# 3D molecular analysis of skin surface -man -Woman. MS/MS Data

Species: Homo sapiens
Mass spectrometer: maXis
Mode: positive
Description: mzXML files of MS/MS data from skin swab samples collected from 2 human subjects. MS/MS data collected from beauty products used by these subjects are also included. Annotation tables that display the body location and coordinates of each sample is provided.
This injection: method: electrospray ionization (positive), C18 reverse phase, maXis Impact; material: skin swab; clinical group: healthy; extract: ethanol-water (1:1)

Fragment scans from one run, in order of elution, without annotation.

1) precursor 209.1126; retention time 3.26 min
209.1122	100.0
88.0024	46.1
207.0813	40.6
157.0980	32.9
167.0859	30.8
135.0777	28.7
111.0798	28.0
193.0786	28.0
193.1239	27.3
207.0570	27.3
149.0585	25.9
153.0959	25.9
111.9753	25.2
125.0644	25.2
166.0532	25.2
207.1086	25.2
201.0806	17.5
180.0637	7.0

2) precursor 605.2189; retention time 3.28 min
605.2204	100.0
603.2042	26.3
365.1284	15.4
366.1345	12.8
601.4089	12.6
532.1785	11.5
339.0998	11.3
261.1068	11.1
265.1425	11.1
321.1250	11.1
491.1804	11.1
577.1221	10.9
383.0223	10.7
249.1038	10.4
356.0489	10.4
537.2135	10.2
424.1741	10.0
441.1515	9.8

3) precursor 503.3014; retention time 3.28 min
503.3076	100.0
209.1546	82.7
133.0886	73.2
177.1114	66.2
191.1476	58.3
318.1005	50.4
494.1712	48.0
325.1249	40.9
367.1913	40.2
264.1194	37.8
471.5741	37.0
149.1392	36.2
127.1678	35.4
379.1757	34.6
202.0075	32.3
293.1196	32.3
165.1240	31.5
209.0092	30.7

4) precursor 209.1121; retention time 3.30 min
209.1148	100.0
193.1283	35.1
127.1206	34.4
207.1027	30.5
192.1008	25.3
103.0514	22.7
135.1124	22.7
191.1034	21.4
205.0485	21.4
207.1429	21.4
191.0704	19.5
192.0649	18.8
116.9342	18.2
167.0962	16.9
166.1481	9.1

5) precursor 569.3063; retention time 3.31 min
452.0282	100.0
151.0430	78.5
157.0630	76.9
323.1354	75.4
353.2338	73.8
367.2140	73.8
201.0129	70.8
367.1416	70.8
477.2094	70.8
490.3379	70.8
267.1586	69.2
291.0886	69.2
365.1393	69.2
567.2524	69.2
229.1544	66.2
97.1340	64.6
385.2456	64.6
283.1498	63.1

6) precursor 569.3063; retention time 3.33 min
569.3079	100.0
323.1460	44.9
525.5776	35.7
335.1418	28.6
458.1891	28.6
561.1865	26.0
177.0530	25.0
313.1005	24.0
521.6745	23.0
239.0910	22.4
267.1549	22.4
308.1579	22.4
345.1407	22.4
365.1322	22.4
409.9599	22.4
225.0840	21.9
306.9048	21.9
528.2733	21.9

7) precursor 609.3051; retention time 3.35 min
609.3104	100.0
525.7603	28.9
498.2632	26.2
464.1260	24.4
444.7664	24.0
607.2320	23.6
500.1799	21.8
158.0699	21.3
267.1605	21.3
499.6904	21.3
135.0800	20.9
318.1180	20.9
367.1339	20.9
503.1444	20.9
365.1342	20.4
520.1301	20.4
515.1624	20.0
323.1324	19.1

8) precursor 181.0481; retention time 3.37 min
181.0479	100.0
141.9567	40.8
171.0689	28.8
93.0660	24.6
121.0418	23.6
161.0062	23.6
109.0212	23.0
123.8521	22.5
154.1162	20.9
125.0600	20.4
166.0225	20.4
108.0197	19.4
156.1465	19.4
121.1054	18.8
115.9720	17.8
128.9539	15.2
159.9699	12.0
116.9644	6.8

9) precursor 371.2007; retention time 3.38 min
369.2207	100.0
209.1482	38.2
133.1049	33.7
340.1635	32.6
369.1897	32.6
93.9397	30.9
155.1111	30.9
290.7357	30.3
326.1270	30.3
130.9072	29.8
221.1261	29.8
339.1657	29.8
369.6822	29.8
300.9715	29.2
349.1534	28.7
243.1181	28.1
315.1094	27.5
360.0976	27.5

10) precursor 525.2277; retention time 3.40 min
525.2229	100.0
327.1534	32.3
263.1469	30.6
477.4319	30.6
137.0575	30.0
122.0338	27.6
203.2032	27.6
251.1375	27.6
523.2772	27.6
267.1602	27.1
315.1329	27.1
130.0412	25.9
393.1819	25.9
281.1490	25.3
329.1608	24.1
459.1447	24.1
244.0876	23.5
283.1401	23.5

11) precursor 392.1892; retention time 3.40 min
260.1525	100.0
392.1891	84.3
173.0794	16.9
160.0696	14.6
216.0806	14.6
373.1310	14.6
345.1117	14.3
261.0910	13.8
200.1421	13.5
343.0995	12.6
384.8478	12.6
172.0571	12.1
191.1092	12.1
149.0260	11.8
191.2275	11.8
333.8683	11.8
173.0558	11.2
203.1039	11.2

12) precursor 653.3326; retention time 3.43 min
653.3383	100.0
566.5943	46.9
629.1088	43.5
603.3487	39.3
153.8520	37.2
350.2107	37.2
352.1540	37.2
265.0681	35.9
609.1609	35.2
221.0652	34.5
291.1569	33.8
373.1577	33.1
357.1466	32.4
468.2780	31.7
594.2896	31.7
601.3752	31.7
325.2005	31.0
651.1849	31.0

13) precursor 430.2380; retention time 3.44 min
430.2386	100.0
216.1209	22.0
217.1282	20.7
159.0684	16.4
102.0919	15.6
199.1268	15.6
335.0874	14.1
97.0674	12.5
243.1492	12.0
413.0692	11.8
344.1397	11.5
428.2274	11.3
202.1037	11.0
171.0819	10.5
221.1509	10.5
428.7242	10.5
203.1066	10.2
385.1795	10.0

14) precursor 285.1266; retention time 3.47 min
143.1024	100.0
157.9648	85.0
151.0724	82.2
109.0669	78.1
265.1489	69.9
253.0902	68.5
116.0599	65.8
164.0817	61.7
225.1080	61.7
263.0142	60.3
283.1298	60.3
267.1556	57.5
125.0956	56.2
221.1124	56.2
139.0787	54.8
234.0584	53.5
125.0556	52.1
199.8548	49.3

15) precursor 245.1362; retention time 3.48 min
245.1378	100.0
171.0960	65.5
227.1298	57.9
143.0858	29.7
126.1061	26.8
205.1825	25.8
232.0985	25.8
202.0273	24.9
229.1424	23.0
125.0982	22.0
169.1246	22.0
189.1151	22.0
214.0867	21.5
161.0997	20.6
117.0720	20.1
187.1483	19.6
188.0616	18.7
191.0980	18.2

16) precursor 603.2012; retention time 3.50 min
603.2043	100.0
267.1590	32.4
393.7297	23.7
496.1946	22.4
307.0930	22.0
265.1162	21.6
359.1422	21.2
549.3019	21.2
279.1481	20.8
317.1600	20.8
198.0802	20.3
285.1290	20.3
393.1967	19.9
407.1958	19.9
307.1662	19.5
316.1293	19.5
601.2967	19.5
263.0720	19.1

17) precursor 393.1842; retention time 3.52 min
393.1868	100.0
299.0819	28.3
121.0264	15.3
219.9299	13.9
169.0856	13.3
338.7036	13.3
390.1873	13.1
269.1337	12.5
391.0370	12.5
391.6552	12.2
337.1450	11.9
353.0952	11.7
167.0716	11.4
241.0647	11.4
309.0493	11.4
199.0226	11.1
193.0840	10.8
211.0972	10.8

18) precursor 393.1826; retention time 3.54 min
167.0722	100.0
370.1815	85.2
274.1465	77.8
177.1088	71.6
275.0800	71.6
382.2205	69.1
192.0734	65.4
193.1036	65.4
310.0953	64.2
221.1392	61.8
195.1002	60.5
334.0973	55.5
391.1996	55.5
261.0941	54.3
371.1419	54.3
161.0543	53.1
209.1273	51.9
317.1216	51.9

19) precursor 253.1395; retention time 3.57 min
253.1422	100.0
251.1173	85.2
244.0971	46.9
141.0908	46.1
237.1475	44.3
136.0768	43.5
102.8921	42.6
235.1369	40.0
181.1126	38.3
217.1089	33.0
231.0267	33.0
251.0367	31.3
87.9354	30.4
207.0856	30.4
251.0903	21.7
250.1765	20.9
206.0848	20.0
115.9615	17.4

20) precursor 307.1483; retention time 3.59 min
305.1694	100.0
117.0721	98.1
222.9987	98.1
79.9877	94.5
198.0805	90.7
211.0830	88.9
237.1072	88.9
197.0286	87.0
288.9195	85.2
305.1432	81.5
280.7437	79.6
154.9971	77.8
249.0849	77.8
97.9656	75.9
216.1038	75.9
234.0889	75.9
289.2004	74.0
126.9928	72.2

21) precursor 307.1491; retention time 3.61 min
307.1507	100.0
305.1353	27.6
289.1444	18.5
211.0875	15.1
291.1122	15.1
127.0756	14.8
193.1187	14.3
220.1484	13.8
265.0270	13.8
95.0793	12.8
265.1519	12.8
288.1483	12.8
167.0703	12.2
192.1723	11.7
213.2370	11.7
196.9893	11.5
272.2085	10.9
201.1115	10.4

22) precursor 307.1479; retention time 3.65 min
236.1032	100.0
276.1605	95.4
264.1357	90.8
218.1834	83.1
177.0982	78.5
299.1788	78.5
266.1223	66.2
195.1002	64.6
291.1195	64.6
207.0989	63.1
252.1129	63.1
273.1782	61.6
191.0651	60.0
305.1231	55.4
221.1214	53.8
235.0981	53.8
136.0743	52.3
291.1806	52.3

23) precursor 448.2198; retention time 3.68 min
448.2220	100.0
247.1007	61.8
406.2053	61.8
205.0916	60.7
382.7150	59.6
438.1806	58.4
211.0834	57.3
264.1229	57.3
445.7163	57.3
119.0901	56.2
294.1422	56.2
437.7307	55.1
189.1251	51.7
393.2214	51.7
416.6777	49.4
439.2603	49.4
196.0968	48.3
267.1429	48.3

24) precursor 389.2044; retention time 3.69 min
387.1432	100.0
333.1013	95.3
325.6782	92.2
324.1140	84.4
207.1461	82.8
331.2042	81.2
81.8678	79.7
359.0978	78.1
369.1432	78.1
272.1500	75.0
278.1388	75.0
177.0639	73.5
369.1968	73.5
216.0046	70.3
373.2156	70.3
175.0673	68.8
181.0482	68.8
203.0444	68.8

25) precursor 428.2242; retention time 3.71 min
428.2291	100.0
425.2182	33.4
423.2324	23.9
393.2662	22.9
426.2191	21.8
232.1231	19.1
295.1339	17.7
361.3115	17.4
201.0838	17.1
410.1623	16.7
349.1911	16.0
426.2569	15.7
205.1172	15.4
279.0691	15.4
212.2331	15.0
113.0331	14.7
281.1510	14.7
400.7124	14.7

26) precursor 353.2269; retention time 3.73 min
353.2275	100.0
351.1864	43.5
341.0858	41.6
259.1393	40.3
241.0775	36.4
323.8274	35.1
159.0751	33.8
333.1958	33.8
185.0253	32.5
195.1114	31.8
337.1128	31.8
121.0989	31.2
201.1204	31.2
99.0363	30.5
206.1275	30.5
308.0990	30.5
321.1771	28.6
138.0878	27.9

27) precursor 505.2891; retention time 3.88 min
505.2939	100.0
282.1662	47.1
243.1492	44.3
421.7264	44.3
244.0843	42.8
502.8145	38.6
503.2131	38.6
274.2783	37.9
251.1310	37.1
503.6137	36.4
492.1690	35.7
503.2921	35.0
248.8557	33.6
321.1765	33.6
349.1089	33.6
485.2127	33.6
503.7164	33.6
206.1388	32.9

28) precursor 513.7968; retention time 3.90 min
303.1302	100.0
511.2832	91.7
489.2741	88.9
488.9072	86.1
309.0919	83.3
509.8686	79.2
199.1241	77.8
265.1686	76.4
232.1654	72.2
288.1556	70.8
400.1665	68.1
465.2035	68.1
193.1728	65.3
389.0801	65.3
393.7226	65.3
472.7940	65.3
435.2356	61.1
510.9613	61.1

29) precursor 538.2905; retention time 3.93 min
538.2832	100.0
536.2735	44.4
516.2749	40.8
181.0534	33.7
243.1524	33.7
509.3564	33.7
199.1212	33.1
276.1572	30.8
167.0680	29.0
269.1374	29.0
258.0573	27.8
307.1145	27.8
355.1108	27.8
410.0894	27.8
500.9998	27.2
519.3065	27.2
133.1026	26.6
398.0471	26.6

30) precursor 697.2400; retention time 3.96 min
697.2351	100.0
181.0478	51.5
592.9307	51.5
501.2842	49.2
571.0317	47.0
99.0460	45.5
274.1758	42.4
532.3249	41.7
575.9984	39.4
343.0915	37.1
367.2138	37.1
283.1429	36.4
339.1434	36.4
131.0142	35.6
238.1041	35.6
434.7658	35.6
327.1122	34.8
163.0023	33.3

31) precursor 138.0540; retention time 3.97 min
138.0514	100.0
120.0428	83.1
120.9257	33.1

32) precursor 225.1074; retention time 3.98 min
223.1741	100.0
182.1100	90.4
206.1215	88.5
167.1091	84.6
208.1382	82.7
165.0928	80.8
171.0818	80.8
198.0496	80.8
97.9655	78.8
139.1103	78.8
149.1240	78.8
206.0958	76.9
211.1583	76.9
223.0940	75.0
186.9550	73.1
183.0701	71.2
205.1226	65.4
132.0003	63.5

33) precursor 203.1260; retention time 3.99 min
178.1223	100.0
139.1128	50.6
186.1200	49.4
135.0152	33.1
95.0833	31.3
111.1134	27.7
139.0083	27.7
82.9409	27.1
164.9062	26.5
187.0938	26.5
201.1032	25.3
183.1051	22.3
111.0463	21.1
121.0944	21.1
184.0787	20.5
185.1123	20.5
184.8491	19.9
185.2092	16.9

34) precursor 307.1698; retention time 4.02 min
131.0486	100.0
265.1487	62.6
173.1037	43.9
133.0634	41.3
177.1006	36.8
290.1418	35.5
107.0528	34.2
213.1266	34.2
291.1971	34.2
135.1146	32.3
145.0182	30.3
182.0508	29.7
235.0947	28.4
245.1300	28.4
181.0532	27.7
207.0855	27.7
195.9877	27.1
147.0799	26.4

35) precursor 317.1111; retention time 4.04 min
317.1145	100.0
299.1953	19.5
176.0478	18.3
185.0437	18.3
260.0974	15.3
292.0432	15.3
107.0474	14.7
251.0876	14.7
118.0884	14.4
149.0577	14.4
231.1015	13.5
121.0635	13.2
219.0952	12.9
300.2221	12.9
180.1088	12.6
227.0678	12.6
265.1485	12.6
291.0376	12.6

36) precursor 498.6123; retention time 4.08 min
491.2747	100.0
496.2923	69.8
496.9509	63.2
243.1489	61.3
199.1370	56.6
103.0372	53.8
221.1329	53.8
309.6914	51.9
370.0761	51.9
229.1603	50.9
240.1478	50.9
437.2136	50.9
307.8504	50.0
489.4654	50.0
146.0916	49.0
150.1489	49.0
342.2036	49.0
111.0378	48.1

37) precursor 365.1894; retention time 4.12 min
363.1966	100.0
363.2219	96.9
363.1738	88.4
307.1841	81.1
347.0888	69.5
285.1160	68.4
258.0285	66.3
363.1804	63.2
125.0935	55.8
349.2167	54.7
132.8731	53.7
209.1272	52.6
129.0747	51.6
179.1063	50.5
262.1886	50.5
293.1844	50.5
331.1931	50.5
363.2074	50.5

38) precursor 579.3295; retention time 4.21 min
579.3367	100.0
577.3279	15.7
248.1310	15.4
540.0870	14.6
311.1879	13.9
367.1991	13.9
563.6134	13.6
577.6686	13.1
114.0936	12.9
182.0618	12.9
199.1212	12.9
562.6451	12.9
132.0782	12.4
184.0690	12.1
575.6888	11.9
577.1860	11.9
301.0166	11.4
551.2499	11.4

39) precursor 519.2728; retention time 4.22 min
519.2780	100.0
168.1097	21.1
248.1216	19.6
250.7999	19.0
232.1228	17.9
155.0988	17.0
146.1014	16.4
504.2840	16.1
139.0718	14.9
337.2076	14.9
422.1639	14.9
422.2661	14.9
235.7913	14.6
479.2119	14.6
255.1464	14.3
427.1761	14.0
391.1006	13.4
459.2681	13.4

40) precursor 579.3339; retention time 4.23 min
579.3323	100.0
571.5796	30.6
184.0714	29.8
221.1480	25.4
177.0558	24.2
215.1317	22.2
146.0990	21.8
309.1985	21.8
572.6793	21.8
177.1114	21.4
557.6471	21.4
577.2472	21.4
199.1212	19.8
166.0841	19.4
547.2989	19.0
99.0462	18.7
252.1350	18.2
376.2591	18.2

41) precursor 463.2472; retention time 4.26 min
181.0827	100.0
461.2538	96.2
461.1931	91.3
443.2189	90.0
439.1678	88.7
167.0678	76.2
457.8527	75.0
153.0555	73.8
314.1192	73.8
109.1001	70.0
344.1579	70.0
410.1091	67.5
207.1057	66.2
355.0766	65.0
293.1467	62.5
349.1793	62.5
203.1320	61.2
247.1723	61.2

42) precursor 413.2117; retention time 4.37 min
413.2116	100.0
411.2197	27.5
186.7833	21.4
368.6949	21.4
411.2678	17.3
267.0674	17.0
214.2407	16.7
117.0718	16.3
189.0944	15.6
211.0452	15.3
393.1295	15.3
217.0818	15.0
219.1011	15.0
263.1171	15.0
268.1548	14.6
199.1292	14.3
340.4125	14.3
303.2092	13.9

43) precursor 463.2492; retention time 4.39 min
463.2505	100.0
127.1139	18.8
285.1394	16.8
411.1498	16.8
194.8416	16.3
395.1057	14.9
252.7927	14.6
461.2517	14.4
217.1027	14.1
301.1407	14.1
319.1804	13.8
173.1159	13.5
209.8012	13.3
407.1520	13.3
207.1115	13.0
321.9422	13.0
361.9620	12.7
366.1927	12.4

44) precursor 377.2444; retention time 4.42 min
359.2382	100.0
217.1387	55.6
290.1627	42.4
235.1530	38.9
215.1249	38.2
205.1329	36.8
360.2452	34.7
172.0936	33.3
194.7723	31.2
210.0206	30.6
159.1203	29.2
248.1530	29.2
285.2069	29.2
304.1916	28.5
331.1281	28.5
131.0896	27.8
199.1465	27.8
361.2514	27.8

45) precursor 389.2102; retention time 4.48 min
389.2152	100.0
167.1065	8.5
155.1037	7.7
202.1235	7.1
253.3088	6.9
292.0982	6.6
289.0921	6.5
342.6532	6.5
361.1522	6.5
202.1518	6.3
119.0791	6.2
260.0594	6.0
350.2701	6.0
375.1440	6.0
148.8107	5.9
265.0744	5.9
269.1765	5.6
211.8531	5.5

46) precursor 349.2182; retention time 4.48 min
347.1888	100.0
201.1476	82.3
221.0029	74.7
109.0960	70.9
284.1455	68.3
293.1571	58.2
223.1266	55.7
266.1741	54.4
198.8011	51.9
105.0716	50.6
132.0895	48.1
140.9842	48.1
198.0581	48.1
209.0754	48.1
330.1759	48.1
292.1526	46.8
346.7476	46.8
225.1528	44.3

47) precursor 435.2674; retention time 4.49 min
435.2719	100.0
433.2536	23.7
368.0118	23.4
433.2261	23.4
269.1601	20.4
227.1312	20.1
227.1642	19.3
163.1092	19.0
419.2041	19.0
229.1545	17.9
321.8494	17.9
359.1502	17.9
417.2416	17.2
192.0788	16.8
274.0970	16.8
401.1923	16.8
265.0420	15.3
215.1277	15.0

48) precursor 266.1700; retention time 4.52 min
266.1703	100.0
201.1710	45.4
167.0782	44.6
264.1322	40.0
127.1094	36.9
166.0558	36.9
163.0711	35.4
247.0722	34.6
128.1167	33.1
214.0663	31.5
197.0844	30.8
207.1009	30.0
224.1415	26.1
181.0533	24.6
209.0465	24.6
264.1678	24.6
245.0771	20.8
231.1352	20.0

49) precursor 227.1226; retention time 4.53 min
207.1495	100.0
225.1588	96.5
167.1528	93.1
141.9595	87.9
149.1484	86.2
164.1506	84.5
209.1473	82.7
149.0560	70.7
101.0549	69.0
165.0980	69.0
127.0286	55.2
133.1071	55.2
207.0972	55.2
142.9739	51.7
95.1318	44.8
118.9640	39.6
167.1091	15.5

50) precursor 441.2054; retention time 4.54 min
441.2110	100.0
261.1073	19.9
427.1635	10.7
152.9226	8.9
287.7805	8.5
354.1360	8.5
243.1461	8.3
291.1091	8.2
421.1910	8.2
365.1194	8.0
221.0177	7.7
387.1546	7.7
123.1134	7.4
243.0778	7.4
140.9984	7.2
141.0196	7.2
205.0799	7.2
285.1125	7.2

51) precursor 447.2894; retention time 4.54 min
447.2904	100.0
269.1960	42.0
304.1323	41.3
409.2513	39.3
277.0740	38.7
95.0949	38.0
222.0901	36.0
241.0804	35.3
289.1496	35.3
391.2146	34.7
327.1918	32.7
365.0966	31.3
431.2315	30.7
409.0701	30.0
133.1003	28.7
249.1069	28.7
287.9662	28.0
366.2079	28.0

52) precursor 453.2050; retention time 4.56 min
453.2102	100.0
451.2654	54.9
315.1169	32.5
137.0534	21.9
394.1212	21.9
434.2515	21.9
336.1738	21.1
433.2714	21.1
231.0595	19.9
335.2184	19.9
369.2115	19.9
295.1470	19.1
265.0937	18.7
169.1323	18.3
311.2052	17.9
262.0112	17.5
349.2350	17.5
365.1725	17.1

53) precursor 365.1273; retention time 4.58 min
323.0821	100.0
363.2188	90.0
167.0754	61.1
192.0896	57.8
270.1370	57.8
123.0360	56.7
350.1653	55.6
219.0246	53.3
222.1183	52.2
306.9221	52.2
258.0984	51.1
329.2647	48.9
159.0773	47.8
169.0752	46.7
332.2656	46.7
179.0980	45.6
272.1099	45.6
322.0954	45.6

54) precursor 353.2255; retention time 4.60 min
353.2278	100.0
351.2054	22.3
196.9082	15.3
345.1664	14.4
267.7379	13.4
128.0625	12.5
131.0916	12.5
282.0655	12.5
314.0555	12.5
199.0591	12.0
350.7093	12.0
212.0586	11.4
105.0715	11.2
151.9861	11.2
111.0860	10.9
142.0851	10.6
200.0825	9.8
237.1008	9.8

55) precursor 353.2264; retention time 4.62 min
353.2287	100.0
351.2164	72.9
336.1370	34.1
281.1936	27.0
235.1647	26.5
334.2101	26.5
163.0709	26.0
215.0486	26.0
301.1783	25.4
337.1851	25.4
177.1456	24.3
125.0443	23.8
251.1243	23.2
337.3788	22.2
266.9894	20.5
334.1766	18.4
170.9801	17.3
268.9443	16.8

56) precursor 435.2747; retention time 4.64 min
435.2724	100.0
433.2487	50.9
264.0896	23.6
153.0207	22.1
131.0026	21.4
207.0537	20.7
203.0664	19.9
291.8595	19.2
323.1462	18.1
392.1158	17.0
307.3194	16.6
225.0806	16.2
277.1131	16.2
141.0914	15.9
148.0877	15.9
433.1953	15.9
306.1517	15.5
353.1509	15.5

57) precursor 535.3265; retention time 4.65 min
535.3267	100.0
533.2924	52.8
533.7487	35.4
194.1034	29.2
161.0539	28.7
400.2121	28.7
515.3016	27.0
249.1597	26.4
337.1081	26.4
107.0473	25.9
137.0602	25.3
317.1810	25.3
423.2104	25.3
235.0852	24.7
435.2343	24.7
502.2556	24.7
519.3260	24.7
501.1900	24.2

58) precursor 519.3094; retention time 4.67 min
517.2551	100.0
373.1828	68.0
516.7807	66.0
512.9374	61.0
341.2469	56.0
218.1066	55.0
390.1205	55.0
241.1389	54.0
516.9481	54.0
517.6091	54.0
498.6584	52.0
516.2605	52.0
321.8455	51.0
330.1901	51.0
472.5638	50.0
362.2230	49.0
387.1957	48.0
503.2549	48.0

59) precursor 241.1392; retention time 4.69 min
241.1405	100.0
164.0829	26.9
155.1087	25.5
105.0391	22.1
96.9929	21.6
224.1387	18.3
239.2330	17.8
120.0804	17.3
163.0788	17.3
183.1484	16.8
189.7989	16.3
239.1160	16.3
216.9680	14.9
149.0100	10.1

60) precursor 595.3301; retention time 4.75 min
593.3322	100.0
595.3314	72.9
592.3446	57.6
467.5324	49.3
593.2410	49.3
367.1872	43.8
326.1591	42.4
297.1472	41.7
382.1810	41.0
591.9958	40.3
566.0109	37.5
553.2511	35.4
337.2219	34.7
467.2570	33.3
479.3072	33.3
593.1199	33.3
536.8118	32.6
579.3903	32.6
